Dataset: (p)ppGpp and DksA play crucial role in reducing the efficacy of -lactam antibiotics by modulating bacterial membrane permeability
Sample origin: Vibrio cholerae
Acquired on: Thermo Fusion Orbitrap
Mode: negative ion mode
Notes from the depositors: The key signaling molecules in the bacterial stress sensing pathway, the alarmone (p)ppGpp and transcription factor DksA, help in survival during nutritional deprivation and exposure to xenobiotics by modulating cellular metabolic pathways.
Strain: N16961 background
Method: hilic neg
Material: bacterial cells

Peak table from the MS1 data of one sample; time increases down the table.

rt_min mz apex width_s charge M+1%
2.48 172.0209 9.9e3 11 - -
2.48 213.1497 7.1e3 39 - -
2.48 147.0298 5.4e3 21 - -
2.48 114.0559 5.1e3 76 - -
2.51 164.8361 5.4e4 28 - -
2.51 266.9226 3.9e4 19 - -
2.51 137.8917 3.6e4 23 - -
2.51 322.9886 2.6e4 19 - -
2.51 282.0332 2.5e4 12 - -
2.51 279.0955 2.1e4 7 - -
2.51 166.8605 2.0e4 25 - -
2.51 280.2843 1.8e4 14 - -
2.51 122.0077 1.6e4 7 - -
2.51 279.0825 1.5e4 11 - -
2.51 140.0352 1.1e4 21 - -
2.51 280.2796 1.0e4 9 - -
2.51 375.2754 8.5e3 66 - -
2.51 160.8436 8.2e3 28 - -
2.51 195.0875 6.6e3 7 - -
2.51 281.0935 6.6e3 12 - -
2.51 82.9540 6.4e3 7 - -
2.54 78.0347 4.5e4 7 - -
2.54 377.1203 4.1e4 14 1 18
2.54 136.0281 4.0e4 19 - -
2.54 197.9544 3.4e4 7 - -
2.54 123.0216 3.2e4 7 - -
2.54 257.1143 3.1e4 11 - -
2.54 282.8660 2.9e4 7 - -
2.54 324.9865 2.8e4 19 - -
2.54 284.8631 2.7e4 7 - -
2.54 179.9834 2.4e4 7 - -
2.54 205.9861 2.1e4 7 - -
2.54 94.0297 1.0e4 7 - -
2.54 158.8466 1.0e4 30 - -
2.54 279.0870 8.6e3 16 - -
2.54 278.9898 7.0e3 14 - -
2.54 394.8030 5.4e3 12 - -
2.57 161.0454 4.4e4 20 - -
2.57 221.0668 2.7e4 23 - -
2.57 389.1209 2.5e4 9 - -
2.57 155.8655 2.4e4 14 - -
2.57 281.0876 2.4e4 18 - -
2.57 300.1929 2.4e4 7 - -
2.57 136.8928 1.4e4 32 - -
2.57 181.0273 1.3e4 7 - -
2.57 278.9851 9.9e3 14 - -
2.57 201.0255 7.1e3 32 - -
2.57 83.0500 7.0e3 12 - -
2.57 184.0616 6.8e3 11 - -
2.57 156.8659 5.3e3 28 - -
2.59 218.9833 2.3e4 7 - -
2.59 99.0450 1.3e4 14 - -
2.59 267.0724 1.2e4 19 - -
2.59 225.1861 1.0e4 71 - -
2.59 153.0305 9.2e3 19 - -
2.59 236.9714 5.7e3 30 - -
2.62 316.9949 4.5e4 18 - -
2.62 199.8050 4.2e4 37 - -
2.62 92.0252 4.0e4 19 - -
2.62 379.1009 3.2e4 14 - -
2.62 352.9717 3.1e4 19 - -
2.62 210.9608 2.0e4 18 - -
2.62 192.9899 1.1e4 19 - -
2.62 530.8420 4.8e3 11 - -
2.65 341.0394 5.1e4 16 1 16
2.65 200.0565 4.8e4 19 - -
2.65 217.0031 3.8e4 37 - -
2.65 110.0246 3.2e4 23 - -
2.65 356.1213 3.0e4 14 - -
2.65 213.8893 3.0e4 9 - -
2.65 187.0014 2.8e4 5 - -
2.65 243.9681 2.7e4 7 - -
2.65 244.0596 2.7e4 21 - -
2.65 354.9688 2.1e4 18 - -
2.65 164.9538 2.0e4 9 - -
2.65 233.0085 1.8e4 16 - -
2.65 215.8864 1.8e4 9 - -
2.65 172.9857 1.6e4 11 - -
2.65 263.0192 1.6e4 7 - -
2.65 146.9829 1.5e4 7 - -
2.65 125.0010 1.4e4 7 - -
2.65 218.9927 1.3e4 16 - -
2.65 371.0500 1.2e4 7 - -
2.65 232.1193 1.1e4 7 - -
2.65 309.0256 1.1e4 9 - -
2.65 201.8021 9.9e3 39 - -
2.65 426.9042 9.9e3 18 - -
2.65 487.1320 9.0e3 12 - -
2.65 417.0568 8.2e3 7 - -
2.65 325.0654 7.8e3 12 - -
2.65 394.9223 5.9e3 16 - -
2.65 724.6320 5.8e3 7 - -
2.65 155.0713 5.7e3 21 - -
2.65 356.9663 5.4e3 12 - -
2.65 414.9720 4.9e3 11 - -
2.68 327.0238 4.7e4 18 - -
2.68 103.0399 3.7e4 7 - -
2.68 189.0339 3.1e4 7 - -
2.68 390.9276 2.7e4 18 - -
2.68 392.9248 2.3e4 18 - -
2.68 318.9920 1.8e4 16 - -
2.68 135.9709 1.4e4 124 - -
2.68 428.9015 1.1e4 19 - -
2.68 403.9040 9.3e3 14 - -
2.68 502.8340 9.0e3 16 - -
2.68 155.0461 8.3e3 7 - -
2.68 652.6967 7.9e3 16 - -
2.68 500.8368 7.5e3 12 - -
2.68 405.9011 7.4e3 11 - -
2.68 466.8573 6.4e3 11 - -
2.68 209.8535 6.1e3 21 - -
2.68 311.0498 5.6e3 11 - -
2.68 576.7668 5.1e3 12 - -
2.71 227.1039 3.6e4 7 - -
2.71 152.0352 3.2e4 193 - -
2.71 249.0551 2.6e4 7 - -
2.71 242.7903 2.4e4 28 - -
2.71 688.4923 1.8e4 14 - -
2.71 434.0043 1.6e4 21 - -
2.71 523.1090 8.4e3 14 - -
2.71 374.9537 8.2e3 14 - -
2.71 650.6995 7.6e3 14 - -
2.71 192.9586 6.9e3 21 - -
2.71 504.8313 6.7e3 12 - -
2.71 136.8629 6.5e3 16 - -
2.71 188.0564 6.3e3 11 - -
2.71 726.6294 6.3e3 16 - -
2.74 360.9982 3.1e4 21 - -
2.74 240.7933 1.7e4 39 - -
2.74 262.7589 1.6e4 28 - -
2.74 398.0276 1.0e4 19 - -
2.74 185.1547 9.3e3 57 - -
2.74 294.0500 7.1e3 18 - -
2.74 583.8671 6.9e3 18 - -
2.74 507.9370 6.5e3 21 - -
2.74 124.0402 6.5e3 60 - -
2.74 600.4740 5.5e3 12 - -
2.74 562.4838 5.1e3 7 - -
2.77 330.2036 5.1e4 12 1 22
2.77 260.7615 5.0e4 30 - -
2.77 230.1035 3.6e4 9 - -
2.77 171.9468 2.7e4 18 - -
2.77 314.7260 2.7e4 39 - -
2.77 309.0953 2.3e4 21 - -
2.77 244.7876 1.4e4 27 - -
2.77 320.7174 1.3e4 37 - -
2.77 634.4193 1.2e4 30 - -
2.77 327.1080 9.8e3 18 - -
2.77 166.0801 7.7e3 14 - -
2.77 302.7461 6.0e3 28 - -
2.77 522.5470 5.4e3 18 - -
2.80 215.1402 5.6e4 7 - -
2.80 316.7230 4.2e4 39 - -
2.80 118.9181 3.6e4 43 - -
2.80 185.0568 2.4e4 9 - -
2.80 117.9285 1.7e4 55 - -
2.80 132.0123 1.7e4 14 - -
2.80 538.5208 1.4e4 18 - -
2.80 227.0329 1.0e4 27 - -
2.80 394.6501 9.7e3 41 - -
2.80 164.0577 9.4e3 20 - -
2.80 245.0780 8.9e3 20 - -
2.80 388.6584 8.1e3 46 - -
2.83 329.0853 5.8e4 9 - -
2.83 482.5594 3.7e4 28 - -
2.83 318.7201 3.5e4 28 - -
2.83 259.8164 3.1e4 14 - -
2.83 287.0555 3.0e4 14 - -
2.83 91.0035 2.4e4 18 - -
2.83 281.0546 2.4e4 9 - -
2.83 162.0420 2.4e4 18 - -
2.83 303.0635 2.3e4 12 - -
2.83 466.5852 2.2e4 27 - -
2.83 322.1541 2.1e4 9 - -
2.83 390.6556 1.9e4 27 - -
2.83 540.5180 1.9e4 14 - -
2.83 115.9205 1.7e4 20 - -
2.83 464.5878 1.7e4 35 - -
2.83 392.6527 1.7e4 28 - -
2.83 265.1196 1.6e4 7 - -
2.83 404.6324 1.6e4 27 - -
2.83 632.4219 1.6e4 11 - -
2.83 201.0536 1.6e4 20 - -
2.83 102.9566 1.5e4 20 - -
2.83 202.9874 1.5e4 23 - -
2.83 185.0455 1.2e4 18 - -
2.83 211.0824 1.2e4 16 - -
2.83 289.0526 1.2e4 14 - -
2.83 219.8455 1.1e4 16 - -
2.83 612.4536 1.1e4 16 - -
2.83 261.8926 9.2e3 20 - -
2.83 544.5126 9.1e3 35 - -
2.83 300.7489 9.0e3 34 - -
2.83 986.1109 8.8e3 18 - -
2.83 702.3601 8.6e3 9 - -
2.83 686.3859 8.3e3 16 - -
2.83 100.9334 7.8e3 12 - -
2.83 470.5800 7.1e3 27 - -
2.83 222.9681 7.0e3 14 - -
2.83 343.7420 7.0e3 11 - -
